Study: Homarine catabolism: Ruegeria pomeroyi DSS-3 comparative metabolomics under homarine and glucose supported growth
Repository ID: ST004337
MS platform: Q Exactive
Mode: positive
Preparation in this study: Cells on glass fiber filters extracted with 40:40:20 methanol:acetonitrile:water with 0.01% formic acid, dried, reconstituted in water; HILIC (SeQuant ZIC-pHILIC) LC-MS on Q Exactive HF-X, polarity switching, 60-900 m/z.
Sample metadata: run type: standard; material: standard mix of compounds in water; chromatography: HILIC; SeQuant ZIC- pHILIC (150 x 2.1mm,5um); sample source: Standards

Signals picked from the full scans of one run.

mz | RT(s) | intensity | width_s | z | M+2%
140.1070 | 111 | 2.1e4 | 39 | - | -
247.1652 | 111 | 1.9e4 | 38 | - | -
185.1173 | 111 | 1.5e4 | 23 | - | -
225.1961 | 111 | 1.5e4 | 50 | - | -
309.1444 | 112 | 1.7e4 | 7 | - | -
344.2278 | 112 | 1.7e4 | 10 | - | -
162.0760 | 112 | 1.6e4 | 20 | - | -
560.2628 | 113 | 6.0e4 | 25 | - | -
138.0550 | 113 | 3.4e4 | 10 | - | -
171.1379 | 113 | 3.3e4 | 87 | - | -
121.0888 | 113 | 1.4e4 | 28 | - | -
134.0965 | 114 | 2.2e4 | 140 | - | -
105.0690 | 114 | 1.7e4 | 11 | - | -
184.1331 | 114 | 1.5e4 | 9 | - | -
268.1543 | 114 | 1.5e4 | 27 | - | -
398.3738 | 114 | 1.5e4 | 26 | - | -
372.1625 | 114 | 2.2e4 | 17 | - | -
192.1130 | 114 | 1.9e4 | 11 | - | -
278.2114 | 115 | 2.2e4 | 89 | - | -
198.1488 | 116 | 4.5e4 | 62 | - | -
300.2015 | 116 | 2.7e4 | 12 | - | -
242.0068 | 116 | 2.1e4 | 5 | - | -
216.0664 | 116 | 1.7e4 | 15 | - | -
143.1066 | 117 | 3.7e4 | 11 | - | -
133.0634 | 117 | 1.9e4 | 7 | - | -
130.0652 | 120 | 7.3e4 | 13 | - | -
239.1486 | 121 | 5.5e4 | 8 | - | -
148.0604 | 121 | 5.3e4 | 8 | - | -
256.1751 | 121 | 2.6e4 | 8 | - | -
400.8872 | 121 | 2.4e4 | 14 | - | -
130.0500 | 122 | 2.3e4 | 9 | - | -
62.9825 | 122 | 2.2e4 | 27 | - | -
278.9030 | 122 | 1.6e4 | 13 | - | -
204.1232 | 123 | 4.4e4 | 9 | - | -
186.1853 | 124 | 1.8e4 | 44 | - | -
380.3369 | 124 | 1.6e4 | 18 | - | -
152.1281 | 125 | 1.1e5 | 7 | - | -
91.0547 | 125 | 9.1e4 | 24 | - | -
134.0714 | 125 | 1.8e4 | 15 | - | -
135.1016 | 126 | 9.0e4 | 7 | - | -
157.0835 | 126 | 5.9e4 | 7 | - | -
105.0450 | 126 | 5.1e4 | 12 | - | -
117.0912 | 126 | 3.9e4 | 6 | - | -
195.1227 | 128 | 9.8e4 | 8 | - | -
234.1346 | 128 | 4.0e4 | 12 | - | -
128.9536 | 128 | 3.2e4 | 21 | - | -
306.0961 | 129 | 2.5e4 | 6 | - | -
391.9605 | 129 | 2.0e4 | 16 | - | -
212.1492 | 129 | 2.0e4 | 8 | - | -
261.1209 | 130 | 1.4e5 | 17 | 1 | -
265.0695 | 130 | 4.2e4 | 8 | - | -
316.1881 | 130 | 3.8e4 | 18 | - | -
277.0948 | 130 | 2.8e4 | 12 | - | -
374.0846 | 130 | 1.6e4 | 5 | - | -
138.0913 | 131 | 1.6e5 | 13 | 1 | -
358.1107 | 131 | 1.6e5 | 6 | 1 | -
318.1183 | 131 | 1.4e5 | 7 | 1 | -
155.0119 | 131 | 1.2e5 | 5 | - | -
91.0507 | 131 | 8.6e4 | 88 | - | -
110.0604 | 131 | 6.0e4 | 8 | - | -
133.0761 | 131 | 4.0e4 | 12 | - | -
157.0089 | 131 | 3.6e4 | 4 | - | -
242.1580 | 131 | 1.5e4 | 47 | - | -
469.9382 | 131 | 1.5e4 | 14 | - | -
181.0260 | 132 | 7.8e4 | 5 | - | -
381.1867 | 132 | 2.5e4 | 5 | - | -
249.1445 | 133 | 7.4e4 | 5 | - | -
330.1158 | 133 | 3.3e4 | 5 | - | -
198.0526 | 133 | 3.2e4 | 6 | - | -
316.2845 | 133 | 3.0e4 | 15 | - | -
549.3202 | 133 | 2.6e4 | 5 | - | -
147.0553 | 133 | 1.9e4 | 11 | - | -
214.1436 | 133 | 1.7e4 | 26 | - | -
85.0766 | 134 | 1.6e5 | 4 | - | -
103.0870 | 134 | 1.5e5 | 4 | - | -
124.0871 | 134 | 1.5e5 | 7 | - | -
308.1338 | 134 | 1.5e5 | 5 | - | -
111.0920 | 134 | 1.4e5 | 4 | - | -
117.0661 | 134 | 1.3e5 | 4 | - | -
140.0818 | 134 | 1.2e5 | 4 | - | -
89.0715 | 134 | 1.1e5 | 4 | - | -
290.1233 | 134 | 1.0e5 | 5 | - | -
115.0869 | 134 | 9.9e4 | 4 | - | -
122.0714 | 134 | 8.4e4 | 5 | - | -
145.0972 | 134 | 7.8e4 | 4 | - | -
154.0975 | 134 | 7.5e4 | 5 | - | -
84.0562 | 134 | 7.0e4 | 5 | - | -
136.0869 | 134 | 6.8e4 | 4 | - | -
142.1226 | 134 | 6.4e4 | 5 | - | -
243.0876 | 134 | 6.2e4 | 10 | - | -
129.1024 | 134 | 5.1e4 | 5 | - | -
152.0706 | 134 | 5.0e4 | 5 | - | -
128.0819 | 134 | 4.8e4 | 7 | - | -
155.1179 | 134 | 4.7e4 | 9 | - | -
228.1229 | 134 | 4.6e4 | 5 | - | -
138.0550 | 134 | 4.3e4 | 5 | - | -
641.3140 | 134 | 4.1e4 | 4 | - | -
234.0973 | 134 | 4.0e4 | 6 | - | -
124.0759 | 134 | 3.3e4 | 13 | - | -
244.2635 | 134 | 3.3e4 | 144 | - | -
